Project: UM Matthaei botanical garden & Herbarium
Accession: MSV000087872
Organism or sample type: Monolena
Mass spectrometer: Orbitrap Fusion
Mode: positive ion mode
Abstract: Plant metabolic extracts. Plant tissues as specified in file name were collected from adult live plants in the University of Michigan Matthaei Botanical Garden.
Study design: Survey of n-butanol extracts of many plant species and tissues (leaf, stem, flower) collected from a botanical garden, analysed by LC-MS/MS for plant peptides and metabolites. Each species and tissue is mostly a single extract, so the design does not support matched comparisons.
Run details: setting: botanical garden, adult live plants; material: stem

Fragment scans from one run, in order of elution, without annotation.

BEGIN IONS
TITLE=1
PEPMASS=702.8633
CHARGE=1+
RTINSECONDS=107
90.977 9
158.964 17
226.951 100
294.939 5
362.926 18
430.911 4
END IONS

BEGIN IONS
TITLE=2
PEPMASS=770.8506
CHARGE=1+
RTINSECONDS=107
90.977 8
158.964 15
226.951 100
294.939 5
362.880 1
362.926 22
430.915 8
END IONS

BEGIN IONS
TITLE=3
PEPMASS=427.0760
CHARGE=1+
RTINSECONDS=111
87.956 4
103.110 4
168.217 4
170.997 10
182.996 6
189.007 8
201.007 12
219.017 14
231.018 5
243.017 22
247.012 6
261.028 100
264.996 4
265.023 15
273.029 8
279.038 51
291.037 21
298.051 6
321.049 34
337.410 7
351.063 5
427.077 11
END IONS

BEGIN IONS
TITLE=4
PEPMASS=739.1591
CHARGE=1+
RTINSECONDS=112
67.911 6
212.819 8
277.000 100
289.001 14
307.011 39
336.819 8
397.042 40
460.113 10
527.831 8
546.608 7
720.346 8
END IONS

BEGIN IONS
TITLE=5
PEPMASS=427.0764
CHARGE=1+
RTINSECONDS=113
170.997 11
189.007 11
201.007 14
219.017 10
243.017 24
261.028 100
265.023 14
273.027 16
279.038 49
291.038 19
321.049 44
427.075 18
END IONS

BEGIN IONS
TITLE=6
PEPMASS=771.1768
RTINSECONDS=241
147.044 14
245.045 3
259.012 1
273.040 12
291.085 1
301.034 100
309.096 2
323.798 1
409.090 1
463.086 3
535.122 4
553.135 7
581.948 1
609.125 2
747.291 1
END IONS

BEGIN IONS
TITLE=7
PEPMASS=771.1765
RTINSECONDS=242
130.059 1
147.044 14
245.044 4
273.039 13
301.034 100
310.121 1
362.852 1
463.086 3
535.122 5
553.132 7
609.123 2
END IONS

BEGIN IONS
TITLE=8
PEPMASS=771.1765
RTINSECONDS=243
119.048 2
147.044 12
150.824 1
168.897 1
172.104 1
245.045 4
273.039 14
301.034 100
337.308 2
337.342 2
359.835 1
514.812 1
524.421 2
535.122 3
553.137 6
609.123 2
692.982 2
705.407 2
745.861 2
END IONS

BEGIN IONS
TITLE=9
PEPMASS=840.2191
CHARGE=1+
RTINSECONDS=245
102.935 1
127.039 2
139.039 2
153.018 9
163.039 100
167.034 17
171.029 19
181.049 6
284.263 2
307.080 5
325.091 12
337.269 3
337.305 3
418.319 2
446.777 2
599.075 2
END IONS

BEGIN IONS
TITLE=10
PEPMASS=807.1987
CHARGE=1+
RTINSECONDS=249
77.080 4
147.044 100
153.018 16
155.012 3
165.054 8
167.033 10
171.029 10
230.089 4
291.087 9
309.097 9
319.043 4
625.793 4
703.718 4
END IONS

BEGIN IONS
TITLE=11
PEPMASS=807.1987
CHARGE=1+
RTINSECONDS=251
60.086 5
123.064 6
147.044 100
153.018 10
167.034 11
171.028 11
176.164 6
185.235 6
258.233 7
291.085 9
309.098 11
314.108 6
337.290 12
337.325 7
489.905 6
618.641 7
END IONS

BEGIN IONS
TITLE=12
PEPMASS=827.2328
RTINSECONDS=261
119.048 3
139.038 4
147.044 100
148.047 54
149.049 12
150.052 5
153.018 19
165.054 11
166.056 4
167.033 18
168.037 6
169.039 6
171.029 20
171.040 3
172.032 7
234.185 3
273.932 3
291.086 7
292.089 7
309.096 8
310.099 13
311.103 5
396.989 4
403.054 4
519.073 11
747.292 6
END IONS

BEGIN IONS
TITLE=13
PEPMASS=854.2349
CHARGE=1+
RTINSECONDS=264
93.953 2
127.039 3
145.028 3
153.018 7
167.034 13
171.028 11
177.055 100
195.064 3
212.081 2
264.035 2
321.096 5
339.107 10
515.082 2
516.893 2
575.616 2
777.620 2
END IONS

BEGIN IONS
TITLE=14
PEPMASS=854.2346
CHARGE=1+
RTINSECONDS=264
126.897 2
139.039 2
145.028 4
153.018 7
167.034 15
171.028 14
177.054 100
264.867 2
279.718 2
307.802 2
321.097 7
339.107 11
430.808 2
END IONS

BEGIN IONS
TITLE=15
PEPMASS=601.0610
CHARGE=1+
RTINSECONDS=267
88.971 3
245.884 3
337.258 7
337.295 6
345.039 4
367.022 17
439.008 100
561.105 3
601.059 17
END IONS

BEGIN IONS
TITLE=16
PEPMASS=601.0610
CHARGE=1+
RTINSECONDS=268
101.068 4
198.924 4
215.988 5
337.259 9
337.298 11
367.023 22
415.876 4
424.291 5
439.008 100
601.060 18
END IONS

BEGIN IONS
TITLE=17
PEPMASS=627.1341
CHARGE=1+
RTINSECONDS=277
61.952 4
71.929 4
77.910 4
147.044 100
165.054 6
319.043 18
343.046 10
467.969 5
543.203 5
547.428 5
END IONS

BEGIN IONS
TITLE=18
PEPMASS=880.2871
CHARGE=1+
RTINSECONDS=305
147.044 100
153.007 3
153.018 13
165.019 3
247.060 5
275.055 44
301.034 26
303.049 18
319.046 4
337.378 5
337.416 5
561.835 3
609.125 4
830.988 3
END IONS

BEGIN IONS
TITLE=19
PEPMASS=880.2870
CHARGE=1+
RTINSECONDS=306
109.029 1
127.039 2
147.044 100
149.023 4
153.018 16
165.016 1
165.054 2
231.026 1
247.061 1
257.044 2
275.055 44
301.034 23
303.049 14
309.097 3
319.045 5
337.364 3
387.287 2
444.870 1
537.367 1
609.119 4
627.121 1
745.935 2
END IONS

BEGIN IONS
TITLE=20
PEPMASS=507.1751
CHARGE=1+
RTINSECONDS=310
149.122 5
237.029 8
304.753 6
329.127 23
347.137 92
383.731 6
389.181 7
461.169 100
472.673 6
479.178 21
507.171 8
END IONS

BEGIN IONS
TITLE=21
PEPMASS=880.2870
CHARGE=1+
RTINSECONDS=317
82.887 1
147.044 100
165.055 7
270.948 1
275.055 1
291.087 10
301.034 6
309.098 9
319.046 11
331.042 1
337.386 3
343.043 3
343.902 2
354.668 1
361.055 2
445.076 2
554.103 1
564.096 1
609.700 2
745.940 2
839.264 2
866.763 2
870.974 2
END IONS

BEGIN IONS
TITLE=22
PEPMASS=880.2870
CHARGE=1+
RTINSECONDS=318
146.089 4
147.044 100
165.055 9
252.998 5
268.747 5
291.087 11
319.045 13
335.940 4
337.389 10
372.386 5
427.885 5
745.981 10
END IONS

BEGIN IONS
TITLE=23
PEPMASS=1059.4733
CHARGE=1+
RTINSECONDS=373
162.076 42
261.037 61
268.817 3
282.278 6
300.289 100
337.419 3
381.672 3
437.072 5
560.316 18
561.840 3
598.137 35
736.353 51
746.042 5
760.184 5
897.417 15
942.466 3
995.727 3
END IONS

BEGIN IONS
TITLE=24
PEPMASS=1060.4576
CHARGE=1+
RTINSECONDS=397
74.061 2
141.172 1
164.039 2
218.248 2
261.037 11
264.268 2
282.281 9
300.290 100
342.302 2
363.450 2
397.984 2
426.323 3
560.318 17
572.121 2
736.350 33
745.964 3
898.396 10
END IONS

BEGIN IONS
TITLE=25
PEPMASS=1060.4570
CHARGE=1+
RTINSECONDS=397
74.061 2
82.887 1
229.965 1
261.037 11
264.267 1
265.254 1
282.279 7
300.289 100
318.301 3
323.015 1
342.299 2
426.322 2
437.064 1
447.526 1
449.266 1
457.715 1
543.130 1
560.319 19
617.473 1
736.351 37
746.022 2
800.195 1
837.932 1
893.936 2
898.401 15
END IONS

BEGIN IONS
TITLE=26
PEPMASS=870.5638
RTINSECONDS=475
184.072 1
459.217 3
460.226 2
480.147 1
491.243 1
492.253 2
503.246 1
505.221 1
516.253 1
519.239 8
520.245 6
531.239 9
532.246 1
533.255 7
534.258 5
548.278 4
559.238 1
560.238 1
591.259 10
592.266 27
593.273 11
594.279 8
635.202 1
745.889 1
838.237 1
838.540 2
870.563 100
END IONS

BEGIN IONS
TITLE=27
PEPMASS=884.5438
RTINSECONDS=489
411.105 1
473.196 3
474.204 4
500.220 1
502.231 1
505.219 1
506.235 3
517.222 3
519.199 1
529.220 1
530.233 2
533.217 18
534.225 9
545.218 39
546.225 2
547.234 12
562.255 7
573.216 2
574.221 5
579.260 1
590.254 1
605.239 39
606.246 30
607.254 6
608.257 1
781.063 1
852.517 7
884.544 100
END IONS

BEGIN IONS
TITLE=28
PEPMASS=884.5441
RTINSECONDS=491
383.664 1
473.195 2
474.203 3
500.223 1
506.233 2
517.225 3
519.200 1
530.229 3
533.219 16
534.226 9
545.218 32
546.222 2
547.233 11
548.238 1
562.258 7
573.212 2
574.220 4
590.257 1
604.852 1
605.239 36
606.246 26
606.346 1
607.254 5
608.255 2
610.266 1
683.082 1
852.516 7
884.543 100
END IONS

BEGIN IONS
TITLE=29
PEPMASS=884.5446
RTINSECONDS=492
473.195 3
474.202 4
501.190 1
502.235 1
506.229 2
517.223 3
519.209 1
529.221 1
530.230 2
533.218 18
534.225 9
545.218 35
546.223 2
547.234 10
548.237 1
562.257 7
573.212 2
574.221 4
577.242 1
579.261 1
605.239 36
606.246 27
607.255 5
608.261 1
609.268 1
747.269 1
852.518 7
884.543 100
END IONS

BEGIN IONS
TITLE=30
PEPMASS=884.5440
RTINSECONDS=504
473.197 2
474.206 3
475.212 1
500.219 1
501.189 1
506.231 2
509.128 1
517.223 2
529.228 1
530.234 2
533.140 1
533.218 15
534.225 9
545.218 31
546.224 2
547.233 10
548.229 1
562.256 6
573.211 1
574.221 3
577.241 1
590.253 1
605.239 31
606.246 23
607.252 5
608.258 1
852.518 6
884.543 100
END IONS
